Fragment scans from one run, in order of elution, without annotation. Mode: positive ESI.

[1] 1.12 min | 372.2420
135.1327,5.5|164.1905,4.0|174.0512,4.9|192.0737,4.2|195.0178,7.8|195.1918,4.2|210.0918,49.3|232.0924,6.5|234.1073,22.2|252.1308,9.7|270.1312,7.0|282.0962,20.9|294.1797,4.7|318.1932,4.1|336.1161,66.5|337.0397,9.9|352.1429,6.3|353.1505,4.7|354.1418,100.0|355.1210,28.3|356.0918,7.7

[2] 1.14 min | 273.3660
132.0281,4.9|144.0645,100.0|144.9687,6.1|157.0027,8.7|159.0185,17.2|159.9593,5.5|160.1520,6.2|171.1030,7.1|175.0842,29.6|175.9838,4.9|177.0955,8.4|185.1356,7.4|187.0849,6.8|188.0151,21.4|189.0412,6.0|197.9112,10.1|199.1328,27.5|199.9089,6.8|200.1739,13.2|203.1116,7.8|213.0324,7.4|214.0906,6.8|215.0341,8.5|221.0898,4.7|226.0737,7.4|227.0923,21.7|228.1617,6.4|237.0996,10.2|240.1416,6.5|242.0220,5.5|245.0714,48.5|253.2043,4.7|254.0916,16.7|255.1071,88.9|256.0647,51.5|258.0983,9.5

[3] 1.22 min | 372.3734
147.0328,4.3|171.0417,4.7|192.0787,4.6|196.0878,4.2|202.0634,4.4|210.0917,34.7|211.0031,4.6|215.8940,4.8|228.0418,4.4|233.8031,5.2|234.1125,16.7|264.0482,4.9|270.0759,8.1|282.1127,21.5|283.1940,6.5|294.0800,4.4|312.1097,4.1|318.0779,17.7|336.1484,64.6|337.1947,13.8|352.3202,5.4|354.1401,100.0|355.1135,21.4|356.1011,8.9|356.2904,4.0|360.1781,9.2

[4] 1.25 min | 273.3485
135.0919,6.0|144.0621,53.0|145.0666,5.8|159.1134,4.5|187.0613,15.9|189.0826,4.7|199.1056,12.5|202.9457,5.0|212.9780,4.4|227.1218,15.7|229.0639,5.2|239.9920,4.8|241.9807,100.0|245.1101,15.7|253.0406,7.1|255.0601,33.4|255.2567,8.6|256.0652,25.2|257.1545,4.4

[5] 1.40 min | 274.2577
144.0602,10.6|242.0169,100.0|243.0114,5.0|256.1030,12.5

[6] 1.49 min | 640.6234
186.0486,5.7|196.0688,100.0|197.0892,14.0|214.1128,36.2|215.0893,9.3|268.2382,5.2|309.2094,8.0|314.0230,6.8|335.2092,5.8|371.9279,7.9|395.7093,5.5|427.2100,34.6|444.0638,7.6|445.0232,8.2|451.0982,6.2|458.9403,6.6|499.3439,6.5|505.3358,5.4|512.3053,5.6|527.2198,30.7|527.3619,8.8|528.2896,10.5|575.8082,5.8|576.0252,6.9|576.9243,5.2|578.0820,30.7|578.9119,6.7|582.7118,7.6|593.9376,11.2|596.5888,7.0|605.0675,6.7|610.8881,10.4|612.3067,15.6|620.7529,6.2|621.1293,12.7|623.1720,10.7

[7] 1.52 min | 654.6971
196.1086,100.0|210.0389,60.4|214.1418,46.2|228.1193,23.0|229.0798,8.7|314.1304,11.4|358.3466,9.4|412.1098,6.9|427.1521,10.3|428.2358,9.4|431.6614,6.7|441.2747,24.3|445.1736,7.4|527.1595,26.0|527.3312,14.0|538.9163,6.5|541.1404,20.9|542.2351,12.5|542.4011,8.5|555.9402,10.0|578.9863,6.8|582.2802,10.1|583.6193,9.1|590.9285,7.9|592.7164,6.4|606.7939,13.0|607.9866,7.8|608.9080,9.3|616.9136,14.2|619.0610,7.9|619.2155,6.8|626.3072,12.1|628.4540,8.8|634.8940,6.8|636.9645,9.8|644.4170,10.5

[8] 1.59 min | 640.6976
186.0573,10.9|196.0805,100.0|197.1452,21.5|214.1093,56.6|334.0701,6.8|395.8973,8.1|399.0625,9.5|427.2812,25.3|428.2157,12.3|445.0964,7.5|527.2581,40.6|528.2983,16.9|540.4283,7.1|541.2190,6.0|568.9913,7.6|575.7780,7.0|587.7779,6.2|588.4593,9.3|593.8712,14.8|594.6458,6.8|602.6783,8.8|602.9550,8.9|604.0421,9.5|604.8032,8.6|604.9832,9.1|605.8215,6.8|606.0142,6.6|609.0513,6.3|612.2379,10.1|616.4414,6.6|617.6483,8.5|621.0081,9.1|622.2119,14.3|622.3997,6.1|627.3373,6.2|637.1478,10.1

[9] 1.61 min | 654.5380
196.0932,100.0|196.9542,9.3|210.1112,59.6|210.2700,11.9|211.1009,14.2|214.1203,51.6|215.0881,9.4|228.0499,18.9|314.2022,18.7|319.9616,9.4|346.1471,14.5|355.1400,9.3|413.1339,18.9|427.3464,12.9|440.8362,13.5|441.2598,45.3|471.0534,12.0|485.2114,10.7|499.8660,11.7|527.3242,38.0|541.2964,27.3|541.9977,11.0|542.2129,29.3|587.8044,9.7|590.9696,26.1|591.3005,13.5|593.9800,9.1|606.9282,17.2|608.1481,10.3|608.7800,24.9|616.8458,9.9|626.3054,22.2|627.3033,18.7|630.7719,15.1|636.6721,13.5|637.3845,9.1

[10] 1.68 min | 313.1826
109.1066,20.3|132.9401,17.0|137.0975,32.2|145.0879,30.3|147.0022,12.6|159.1468,16.1|176.9210,28.5|187.0844,15.4|192.1468,11.6|201.1287,15.0|219.2081,26.1|220.9593,14.4|227.0218,20.7|230.7992,24.2|233.0842,13.4|237.0274,13.8|239.0167,30.6|239.2027,16.7|241.0762,14.2|243.1991,20.0|247.0788,24.1|251.9267,38.7|255.2431,22.0|257.1506,18.7|265.9357,27.6|267.1260,20.4|268.9633,14.8|269.1185,16.4|273.8459,26.3|275.0219,12.7|277.1518,17.9|293.1447,37.5|294.1669,38.6|295.0083,17.0|295.2881,11.9|296.2183,100.0

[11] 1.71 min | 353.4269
165.0255,77.2|166.0268,5.0|179.0216,5.2|183.1553,12.8|214.9509,100.0|215.1610,6.1|216.0426,9.9|216.9810,13.8|223.0245,4.5|227.9593,6.0|236.9594,6.4|241.8968,5.4|243.2416,7.0|263.0707,5.3|271.0222,4.5|275.1327,8.1|285.0110,86.7|286.0074,10.6|286.8990,15.1|291.1749,5.0|293.7094,7.0|294.0867,9.3|299.1155,4.4|306.1884,8.6|308.9685,4.9|321.0010,16.6|322.9840,5.4|328.8969,4.6|332.9073,4.6|334.0433,35.7|335.0222,15.0|336.1014,20.1|336.9705,5.5|338.0996,5.1|339.0980,4.9

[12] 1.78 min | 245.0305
100.0767,9.5|120.0596,100.0|135.1432,8.9|144.0341,7.4|146.9285,12.8|148.9908,7.5|151.1155,10.3|154.0227,20.5|155.0627,12.7|159.1461,5.9|170.0532,8.6|173.1833,17.4|174.0484,14.3|181.8972,4.9|186.1753,82.0|189.1259,11.7|199.2344,11.1|201.0218,10.5|202.8344,9.9|204.9896,4.9|208.2008,13.0|211.9292,7.5|215.0593,20.4|215.2518,9.3|215.9818,12.4|217.0387,79.3|220.8388,10.5|225.0699,20.5|225.9854,12.3|227.1886,28.0|228.0605,6.1|230.9666,18.2|234.0220,7.9|235.1175,6.7

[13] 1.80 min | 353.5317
118.9480,6.0|165.0244,63.5|198.1153,5.1|214.9710,100.0|215.9438,4.5|216.9701,11.6|220.0217,5.0|241.0309,4.7|243.1156,4.3|253.0081,5.2|275.0866,4.4|278.9955,4.3|284.9903,66.3|286.0221,10.9|287.0082,22.2|292.9963,4.9|295.0402,7.9|301.0846,5.0|308.0238,7.1|308.9894,4.9|309.9542,8.0|311.0825,8.3|316.8770,4.8|317.9282,4.1|320.9605,22.9|324.0780,5.7|327.1489,7.3|328.7993,6.1|332.0992,6.7|334.0529,35.3|334.9273,17.0|335.1516,14.1|336.0979,12.4|337.0168,13.6|339.9912,4.8

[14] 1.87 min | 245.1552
118.8654,6.8|120.1144,100.0|126.9983,6.6|130.0651,8.6|130.9902,15.3|133.1095,16.6|135.9278,8.7|143.8964,8.7|144.1829,8.0|145.1142,17.5|151.9591,11.5|153.0528,8.9|154.0943,19.8|161.1708,17.2|172.9613,53.2|173.9906,13.5|177.9910,5.8|179.0215,6.0|180.9594,14.9|182.9908,9.6|186.1256,7.4|189.0531,11.1|199.0835,18.3|203.0536,9.7|203.2455,12.2|209.0782,7.2|215.1046,18.5|215.9974,31.4|217.0145,54.2|224.9980,24.8|225.9534,38.5|226.1445,63.7|227.1254,56.3|228.0219,5.6|229.0145,15.2|233.0224,10.6

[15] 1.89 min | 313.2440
109.0314,22.2|110.0840,20.2|122.9049,25.8|123.1261,28.4|140.0888,24.0|147.0843,19.8|159.1781,25.8|160.9351,20.1|171.1080,41.9|179.1413,29.7|180.0529,17.4|207.9280,29.6|237.2086,30.3|239.0009,29.0|243.0218,18.7|250.9596,19.4|253.0428,21.5|257.1887,81.8|257.9595,17.6|258.8969,19.8|267.1364,43.9|271.2559,23.3|272.1193,21.7|277.2054,66.8|279.0525,23.8|283.1711,22.1|293.0388,21.2|293.3094,38.2|294.1653,48.4|295.1291,32.1|296.2104,100.0|297.0869,22.1|297.8342,17.7|300.8229,26.1|302.1136,20.5|307.1467,25.5

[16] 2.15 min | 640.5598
186.0974,10.7|196.1411,100.0|197.0222,14.0|214.1176,65.9|314.0834,15.0|427.2491,38.5|428.1526,10.2|440.9593,11.5|520.5018,7.5|526.1469,7.2|527.2338,72.7|528.2950,13.0|552.0382,9.5|560.4701,10.2|560.8973,7.4|575.9363,15.0|576.7700,7.5|577.7566,10.2|578.2086,9.1|578.8015,7.7|580.0226,11.9|592.9736,25.9|593.9174,9.7|594.7520,13.7|595.1844,16.0|595.8129,12.6|597.7645,8.0|604.0244,11.3|612.3238,15.8|612.9600,7.4|613.3625,14.0|621.0558,7.4|623.0461,8.3|623.3757,7.7|628.8059,8.5|629.9288,7.7

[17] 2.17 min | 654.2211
196.0590,58.6|196.2296,12.4|210.1012,100.0|214.0840,55.2|215.0853,14.6|228.0903,26.3|387.0842,9.6|400.8977,10.7|427.1926,9.9|441.1480,9.4|469.8880,8.7|474.1510,9.4|511.7100,9.2|512.2397,17.2|527.2617,16.0|541.1836,35.9|541.4071,13.7|542.2888,12.8|546.9930,10.6|547.1541,9.1|564.8929,11.6|580.0179,15.9|589.9441,20.7|590.7816,16.3|591.7634,14.4|594.2103,9.0|606.9905,12.3|609.8459,13.5|612.2760,9.1|617.1090,12.8|619.2949,16.8|626.2377,18.0|627.1893,9.1|634.8317,14.8|635.0258,10.1|640.2936,22.0

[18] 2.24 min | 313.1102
103.1155,14.6|109.1063,36.9|145.0473,30.1|147.1472,12.2|164.9283,14.2|177.1519,32.5|189.0305,23.5|199.1798,18.2|204.1853,15.1|213.0162,11.9|220.1481,16.9|227.1515,15.6|237.0732,16.6|239.8968,24.3|242.7750,18.5|249.1203,28.6|253.0717,19.5|257.1571,21.6|259.0847,14.6|267.1756,29.8|268.0049,19.4|269.0843,25.9|270.0619,18.5|277.1651,25.2|286.0326,12.1|289.0537,31.5|289.9603,19.7|290.2338,24.5|290.9492,11.5|291.8906,16.5|293.1128,100.0|294.1017,31.0|295.2299,43.3|295.7099,19.1|296.2753,38.3|303.1165,22.7

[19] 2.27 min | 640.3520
186.1355,11.1|196.0920,100.0|197.0704,12.9|214.0712,57.0|310.0709,13.1|399.1322,13.1|427.2089,32.3|428.1702,11.5|438.6798,6.4|444.5269,7.4|467.0530,7.8|480.6786,8.6|481.7927,9.3|527.2343,57.2|533.1127,10.4|546.9937,10.9|571.1589,9.0|575.8497,10.1|576.2979,9.6|576.8600,10.9|592.4612,8.2|595.0757,9.6|595.8226,9.8|597.2619,10.7|602.6832,7.4|603.9208,11.0|604.9709,10.6|611.8630,8.7|612.3883,13.0|613.3951,7.1|620.3027,9.0|620.7949,7.4|622.1343,7.2|622.6805,7.1|622.9537,7.1|623.9344,9.8

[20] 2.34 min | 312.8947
109.0930,45.4|121.0727,49.4|133.0061,91.5|135.1397,55.2|136.9280,40.2|172.2223,60.2|195.1159,26.1|201.1469,29.8|207.1004,73.9|220.1967,42.1|237.1467,33.3|245.0222,32.0|245.8700,30.1|249.0918,29.3|250.9543,91.9|251.1166,28.9|253.1024,40.2|255.2079,69.3|257.2145,75.0|259.1075,33.2|259.2476,27.9|263.3031,29.6|269.9591,24.8|274.8971,33.9|275.0955,35.7|279.0894,50.8|285.9591,55.4|290.2083,34.0|291.9064,34.3|293.0645,68.1|294.1008,76.6|294.7415,36.5|294.9589,37.2|295.1653,26.4|296.2524,64.4|297.0303,100.0

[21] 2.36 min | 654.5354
196.0676,100.0|210.0729,65.4|214.1237,54.2|215.0874,9.8|228.1102,41.0|314.2555,14.8|413.2191,12.5|427.1675,16.7|441.1574,34.1|492.0223,9.0|494.7094,9.0|499.5341,20.5|527.2444,49.1|537.3345,11.3|541.2423,23.1|542.2314,10.4|554.0027,9.6|589.4340,8.8|590.2911,15.5|590.7836,19.3|591.1698,10.8|591.6545,9.5|592.0102,12.2|606.8335,13.8|608.1168,18.2|609.6787,14.6|609.9835,16.3|616.0999,10.0|616.9287,9.9|619.8031,8.5|621.0464,9.5|626.3062,35.1|634.9336,15.4|635.6401,18.2|636.2240,10.7|647.3853,13.0

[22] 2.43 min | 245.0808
105.1106,7.5|120.0931,98.3|143.8963,6.4|144.8963,5.8|146.8961,6.8|151.0219,10.1|152.1468,9.2|158.1779,8.1|160.1784,6.4|161.1671,22.9|170.0218,13.7|173.0598,15.3|173.9552,6.4|184.1782,6.3|185.0353,24.0|186.0471,25.6|186.2136,19.5|187.1465,16.8|195.1155,8.9|199.0485,38.5|201.0862,20.8|202.7785,5.7|203.1830,5.7|206.9685,10.8|207.2105,9.6|208.9971,10.0|215.0543,17.4|215.2062,11.2|217.1865,100.0|220.9594,9.8|225.1015,28.1|226.1147,20.7|226.7400,6.2|227.0714,9.7|231.9597,13.2|240.9905,7.3

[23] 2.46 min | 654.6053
186.9285,11.1|196.0639,100.0|210.1367,54.7|214.0875,27.9|215.1423,8.0|228.1421,14.0|267.0377,8.5|314.9637,8.7|356.2106,7.9|403.9597,7.5|413.0542,10.4|413.9836,12.5|425.9904,8.9|427.3222,20.3|441.1734,8.7|452.9906,7.9|497.9015,7.9|527.2524,36.8|541.2722,39.5|542.2421,10.4|542.6512,7.8|559.5117,7.8|561.0659,11.7|573.8962,9.7|591.2018,22.1|597.3351,9.7|602.3060,8.4|608.0676,13.3|609.5863,9.4|618.0638,8.1|623.9337,11.9|635.7441,8.5|635.9961,20.9|638.0969,7.9|638.8701,7.1|643.7598,7.5

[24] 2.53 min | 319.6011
146.9594,4.6|153.0207,6.4|157.1463,5.0|158.0648,5.9|162.0042,22.2|165.0528,24.5|171.1779,4.7|180.9671,51.3|189.9490,15.8|193.2464,9.4|209.0213,5.5|219.0396,4.7|223.0536,7.0|234.8953,8.5|235.0903,8.2|251.0435,16.9|257.1158,14.9|259.0252,4.8|272.0242,9.2|275.2717,5.4|276.1469,5.3|282.9924,6.0|288.9362,5.3|290.0342,100.0|291.1077,6.6|300.0094,22.2|300.2807,7.7|301.0732,44.2|302.0510,18.0|302.7570,12.8|303.0336,4.7|303.2149,5.3|303.8596,8.3|304.9915,5.3|308.8028,5.9|310.1157,16.7

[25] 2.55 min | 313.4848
113.1106,8.4|123.1054,15.2|133.1420,23.1|137.0534,8.4|151.0027,20.1|159.0336,16.4|166.1159,10.7|167.9594,10.0|199.2092,13.1|206.9323,21.6|207.1076,21.2|223.8966,8.9|225.0476,13.3|232.7391,10.3|236.0218,11.8|239.1583,10.2|248.8032,23.0|252.1234,11.6|252.9518,12.2|253.8113,8.9|257.1234,9.1|258.1827,7.5|264.2099,8.6|266.0721,8.4|267.1969,17.0|268.0855,12.5|268.3107,7.6|285.0220,8.8|290.7093,15.1|293.9341,100.0|295.0846,44.3|295.8618,12.6|296.2853,80.6|297.8779,7.9

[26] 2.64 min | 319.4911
162.0406,22.0|165.9881,4.1|181.0179,71.1|181.9752,9.7|185.0530,4.5|189.9668,7.2|191.9853,5.0|202.9281,11.3|218.8694,5.4|230.9282,4.6|232.0217,5.1|233.0285,4.7|243.1926,4.1|251.1133,6.3|255.0523,6.2|258.9648,5.4|260.0812,4.2|263.9299,6.9|272.0541,15.6|282.0843,4.5|283.1081,6.5|284.2070,9.7|288.9651,4.8|290.0492,100.0|296.1785,4.2|300.1460,4.3|301.0590,15.6|301.2578,9.6|302.0016,17.9|315.7094,4.6

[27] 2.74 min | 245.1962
109.0810,13.9|120.0602,100.0|121.1462,5.4|123.1469,12.2|135.0285,8.0|143.9287,26.9|146.8967,6.1|148.9598,6.7|172.0356,5.8|172.1833,5.1|173.1332,10.6|174.0530,10.5|174.8962,6.2|183.0350,7.4|185.0168,27.1|186.1661,63.9|186.9651,24.4|187.1792,6.1|188.8969,14.8|189.1426,18.1|197.1155,8.5|199.0185,51.0|199.1666,16.7|201.1856,6.1|202.0351,5.3|210.0842,6.6|214.9894,41.6|215.1913,17.5|217.1365,91.7|225.0279,25.1|225.2114,16.0|226.0795,14.7|227.0628,23.9|235.1155,15.7|241.9303,12.3

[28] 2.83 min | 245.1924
102.1356,24.4|113.0846,7.2|120.1013,97.4|124.0216,11.0|135.0800,14.8|157.0263,7.5|159.0213,16.1|160.9024,7.5|163.1156,10.2|173.0580,12.7|180.8693,9.6|182.9592,9.0|185.1536,46.9|186.1711,100.0|187.0868,7.5|190.0532,9.0|196.2095,8.0|198.9362,8.0|199.1100,15.5|201.0243,7.2|209.0123,19.6|215.0906,42.5|215.9594,10.0|216.1534,16.6|217.0520,91.7|225.0383,21.2|225.8328,11.6|226.0989,22.7|227.1012,38.4|227.2133,8.2

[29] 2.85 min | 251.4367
113.0218,9.6|123.0847,4.5|123.8654,4.5|129.9478,8.5|147.0867,7.8|150.0453,5.8|152.0213,8.7|161.9875,7.9|177.1469,6.7|178.8031,9.3|187.0527,6.0|191.0167,13.9|192.0853,18.1|195.0833,6.7|195.9282,10.9|203.9907,18.4|205.1167,11.0|206.9075,18.2|209.1295,11.0|217.0844,13.2|220.0218,10.9|221.0125,19.4|221.9907,4.2|223.0527,6.3|223.7721,7.7|231.0159,5.9|232.0900,52.0|233.0808,100.0|234.0011,7.0|235.0675,18.7|235.9458,11.2|239.0839,4.8

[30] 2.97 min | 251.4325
133.1164,5.4|138.0368,8.0|149.8909,6.1|157.8970,5.4|163.0579,7.9|188.0016,6.2|191.2007,8.4|192.1323,17.4|195.1983,10.2|205.1242,7.1|207.0005,5.9|209.1548,8.4|210.0536,5.3|220.0104,9.8|220.8804,4.3|223.0304,9.0|228.9594,4.2|231.0929,12.0|232.0611,20.8|232.2191,12.2|233.0915,100.0|234.2745,5.9|235.1146,4.8|236.1514,4.9|238.0217,6.4|247.2962,7.9

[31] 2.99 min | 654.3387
196.0968,100.0|200.0532,12.7|210.1141,92.1|214.0835,54.5|228.0147,22.9|228.2387,21.7|414.1555,12.8|434.9591,14.6|441.2069,31.3|464.0218,12.1|484.0463,12.6|489.8744,19.5|491.4597,14.1|527.2654,38.0|528.1193,13.6|541.1643,27.0|542.2545,15.0|545.7864,11.1|554.7698,11.6|572.1252,18.5|572.6783,14.9|578.9498,22.6|589.8995,22.1|590.4392,11.1|592.1290,12.6|595.0563,11.2|595.8657,12.5|609.0598,17.7|616.0531,11.4|616.9722,18.4|618.0308,45.9|619.0262,15.9|630.3140,21.3|634.9872,17.1|635.9958,21.1|637.0186,13.4

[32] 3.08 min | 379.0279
133.0406,37.0|171.0679,33.3|182.0219,26.2|197.1379,31.7|198.1132,35.0|199.0708,48.1|208.9351,30.9|209.1464,56.9|211.1939,24.4|223.0730,40.0|245.9284,27.0|252.0469,47.7|253.1232,30.1|256.9217,27.1|266.9307,31.0|275.0728,38.9|280.1165,37.5|288.9537,28.1|294.2641,39.0|296.0218,36.3|305.0218,39.1|317.0446,35.9|317.2789,25.4|319.1035,24.5|331.0060,38.9|337.1450,32.2|337.8677,54.2|342.1031,40.0|357.9479,30.4|359.0841,36.5|360.0363,57.6|360.9729,100.0|361.2090,26.2|362.1590,85.5|365.0843,39.7|377.0770,30.8

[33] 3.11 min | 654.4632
196.0802,86.1|210.0974,100.0|214.0854,50.1|228.0351,21.4|314.0560,18.2|354.8972,11.4|415.3029,11.6|430.1154,13.1|441.1498,71.5|459.1422,13.2|495.8030,10.4|505.4930,16.7|507.9594,12.1|510.2982,10.7|519.8969,15.7|521.2065,12.9|527.2556,36.1|541.2040,12.6|542.3141,12.4|553.9341,16.9|575.1218,16.9|578.3040,14.2|589.9214,25.4|590.0567,10.3|590.8901,17.0|591.7544,15.6|593.0527,18.1|595.7106,10.1|603.8751,10.3|607.8502,17.4|609.0706,11.3|616.8927,11.0|618.3569,11.8|626.3674,13.5|634.9633,17.6|649.7407,10.4

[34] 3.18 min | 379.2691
110.9763,44.6|145.0926,46.3|155.0132,38.8|157.1641,63.3|159.0763,100.0|170.9925,96.1|177.0782,37.4|185.0950,68.8|195.0759,66.2|199.0405,34.3|201.1281,36.5|209.0155,40.1|213.0613,83.6|223.1446,51.5|251.1247,88.8|252.1644,59.4|253.1875,86.3|254.1153,41.4|275.9668,45.5|293.1498,39.6|295.2471,58.8|309.1087,55.5|314.1468,36.2|331.9600,56.3|333.9692,36.7|338.0070,35.8|355.1803,58.3|357.7614,34.8|359.8656,51.1|360.9050,34.2|361.9467,78.2|362.2248,33.9|363.2908,38.8|363.9873,43.0|365.7510,72.9|377.3761,49.1

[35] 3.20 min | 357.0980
103.1046,19.6|117.1155,18.5|133.0481,100.0|141.0621,19.1|145.0638,84.6|151.0788,29.2|162.0710,18.7|165.0762,28.6|177.0629,45.3|189.0609,21.2|207.0040,48.6|216.9630,79.2|250.0843,27.0|251.0462,50.7|265.2329,16.8|269.0551,15.0|282.9251,16.2|284.0534,21.8|286.9907,38.5|287.8981,18.0|295.0964,22.9|296.9247,39.5|308.0218,17.0|311.8880,19.4|313.0755,44.0|314.0816,16.1|320.0074,23.4|321.1901,31.7|323.0594,18.9|337.0827,52.0|337.9638,35.3|338.2442,16.0|339.1967,74.4|339.8239,47.7|340.9978,19.2|352.8353,14.9

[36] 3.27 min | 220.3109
131.0842,15.4|153.9901,18.4|155.0200,8.2|159.0833,12.8|161.1175,4.4|165.1777,9.3|168.9596,13.2|172.9905,15.4|175.9904,21.7|177.1177,100.0|179.0219,28.1|190.0405,36.5|191.0049,76.0|199.8356,36.4|201.0235,53.0|204.8963,12.1

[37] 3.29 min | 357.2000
114.0590,12.7|133.0728,100.0|141.1396,8.6|145.0231,41.1|147.0666,11.5|163.0170,19.4|177.0575,23.6|177.8655,10.9|188.9933,8.5|195.0160,24.3|207.0014,23.4|232.9786,8.6|239.0874,11.5|251.0885,27.9|259.0532,8.2|267.1568,10.1|268.0252,10.9|269.1763,11.2|280.9643,9.5|283.0328,8.7|286.9909,9.6|311.1192,8.9|313.0952,38.1|314.1324,9.9|323.1356,13.4|327.9618,11.7|332.9918,8.2|333.9490,14.1|336.2549,10.3|337.1063,23.0|337.9715,12.8|339.0826,36.6|340.0762,14.2|341.0669,9.2|351.1805,9.7|355.0156,8.6

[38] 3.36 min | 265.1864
203.0353,8.3|221.0106,100.0|222.0411,6.4|229.0826,4.4|245.1180,12.2|247.1124,14.3

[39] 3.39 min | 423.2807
191.1864,13.4|205.9906,12.3|244.0842,13.2|249.0905,14.1|251.9485,13.4|255.2124,10.7|258.9805,16.4|284.2032,12.6|288.1794,10.9|315.3427,17.6|316.9424,11.2|320.1296,19.6|323.1465,12.8|336.1309,14.3|346.1019,11.1|354.2086,10.7|358.0219,11.5|361.0523,33.0|362.8629,12.8|364.0109,14.9|377.0248,10.5|379.0573,40.7|379.2461,24.7|380.2489,12.3|386.0117,27.5|388.0876,12.7|392.0532,11.9|401.9597,19.2|402.4930,30.2|403.2360,14.2|404.1060,100.0|404.8196,29.1|405.1700,78.9|406.1218,21.7|406.3893,18.9|407.1024,25.6

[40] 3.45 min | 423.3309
229.1393,25.3|231.1575,19.4|239.0708,31.3|273.0944,17.0|289.0361,22.9|293.0609,82.9|296.0544,17.3|296.6784,21.5|299.1160,16.9|320.0325,40.6|334.0845,19.9|335.0981,38.7|338.1083,28.4|340.9324,24.8|348.2712,21.3|351.0719,22.2|355.8978,18.7|359.0152,35.6|361.1461,44.1|362.1182,17.5|364.1020,26.5|365.0921,36.2|368.8391,17.3|371.1552,28.1|373.9936,17.6|378.9431,35.5|379.1516,47.6|381.9291,20.3|385.2131,20.3|393.8773,18.2|403.0881,23.7|404.1863,100.0|405.3210,52.1|406.0933,47.4|407.1279,17.1|409.0093,19.6

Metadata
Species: Fungi
Mass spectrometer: amaZon X
Preparation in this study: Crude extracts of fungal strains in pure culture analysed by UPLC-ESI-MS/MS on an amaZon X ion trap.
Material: crude extract of pure fungal culture
Method: UPLC-ESI-MS/MS, amaZon X
Setting: root endosphere isolate
Study: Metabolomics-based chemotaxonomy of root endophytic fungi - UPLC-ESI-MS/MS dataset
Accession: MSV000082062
